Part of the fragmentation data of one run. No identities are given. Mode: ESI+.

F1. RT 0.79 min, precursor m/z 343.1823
strong (>30%): 163.0748 105.0327
medium (5-30%): 183.0990 164.0796 106.0387 185.1674 237.1038 145.0608 181.0860 98.9703 140.0804 340.6961 163.0044 260.0237
weak (<5%): 107.0359 133.0619 336.2383 243.0150

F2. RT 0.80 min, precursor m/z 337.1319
strong (>30%): 108.0193 247.9962 251.0142 226.1569 116.0742 157.0764 205.0990 270.0409 117.0573 132.0821 236.0121 322.1169 155.0744 268.0028 202.1117 312.1715 221.9607 272.1648 280.0555 280.1210 174.1152 249.1623 188.0713

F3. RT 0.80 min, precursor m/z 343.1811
strong (>30%): 163.0757 105.0342
medium (5-30%): 164.0777 183.0972
weak (<5%): 158.1272 250.1739 106.0355 283.0201 145.0656 273.1799 309.1683 340.6971 161.0709 213.0822 273.1044 111.0699 205.0990 216.0849 109.1007 172.0463 209.1564 248.1277 258.9796 261.0603 264.0887 301.1353 301.1629 325.0979 327.1571

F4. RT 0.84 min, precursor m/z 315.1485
strong (>30%): 149.0589
medium (5-30%): 105.0325 150.0644
weak (<5%): 157.0852 106.0378 177.0864 294.0766 173.1275 183.1054 255.0558 265.0166 247.0639 271.9620 313.2472 96.0451 141.0728 163.0779 194.0864 200.9431 228.0653

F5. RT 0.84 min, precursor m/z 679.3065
strong (>30%): 365.1360 337.1042
medium (5-30%): 366.1409 338.1057
weak (<5%): 365.1837 105.0327 367.1439 440.4641 175.1161 205.0932 394.0264 309.0073 320.2674 331.2114 449.0806 486.8786 543.9043 299.1476 480.5295 495.5549 539.0558 589.0820 597.5375 339.1163

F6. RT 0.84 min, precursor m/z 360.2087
strong (>30%): 163.0751
medium (5-30%): 105.0327 164.0789
weak (<5%): 165.0822 146.0177 106.0365 210.0831 229.1219 250.0919 205.0932 254.1675

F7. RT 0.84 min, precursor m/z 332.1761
strong (>30%): 149.0593 105.0342
medium (5-30%): 150.0643 118.0639 106.0379 188.0706 214.1194
weak (<5%): 147.0671 171.1190 290.9041 130.9807 205.0901 288.1639 317.1192 213.0328 284.9934 197.1620 201.9590 245.0056 271.1527 169.0111 212.8384

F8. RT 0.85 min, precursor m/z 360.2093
strong (>30%): 163.0753 105.0339
medium (5-30%): 164.0790 106.0359
weak (<5%): 188.0721 159.0460 102.0276 102.0557 207.0597 261.0794 320.1145 196.0914 204.0780 324.2291 138.8993 105.0703 145.0679 160.9598 165.0821 345.2183 91.0535 185.1646 218.0679 229.1174 299.0892 343.1417

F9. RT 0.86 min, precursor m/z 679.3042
strong (>30%): 365.1351 337.1037 366.1382
medium (5-30%): 338.1094 367.1351 105.0383 364.0987 522.5888
weak (<5%): 339.1134 359.9338 363.0524 366.2491 423.2402 150.0647 377.0614 336.8034 466.0188 139.0446 179.0024 368.1311 444.1689 389.0185 522.1480

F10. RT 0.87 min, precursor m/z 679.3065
strong (>30%): 365.1342 337.1068
medium (5-30%): 366.1389 367.1443 338.1126
weak (<5%): 269.1105 566.1381 417.0703 581.2094 116.0656 335.1345 368.1389 518.4658 550.0610 563.1145 295.0594 314.1030 362.0379 462.1300 489.5718 149.0557 267.0565 281.0068 340.0844 339.1088

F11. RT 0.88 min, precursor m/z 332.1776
strong (>30%): 149.0595
medium (5-30%): 105.0334 150.0621 151.0656
weak (<5%): 74.9206 120.0685 171.1113 184.1002 188.9907 155.0348 149.0217 267.0597 329.1992 175.0346 229.1416 153.0533 205.0904

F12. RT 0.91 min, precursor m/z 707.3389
strong (>30%): 365.1358
medium (5-30%): 105.0357 366.1390 163.0735 227.0457 312.9799 363.1282 441.0486 164.0799 637.5522 291.0026 377.4631 559.3323 239.0425 548.6257 331.0342 337.1051 368.1388 482.1524 573.0562
weak (<5%): 427.1966 488.8637

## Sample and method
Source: Homo sapiens
Acquired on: maXis
Material: skin swab
Data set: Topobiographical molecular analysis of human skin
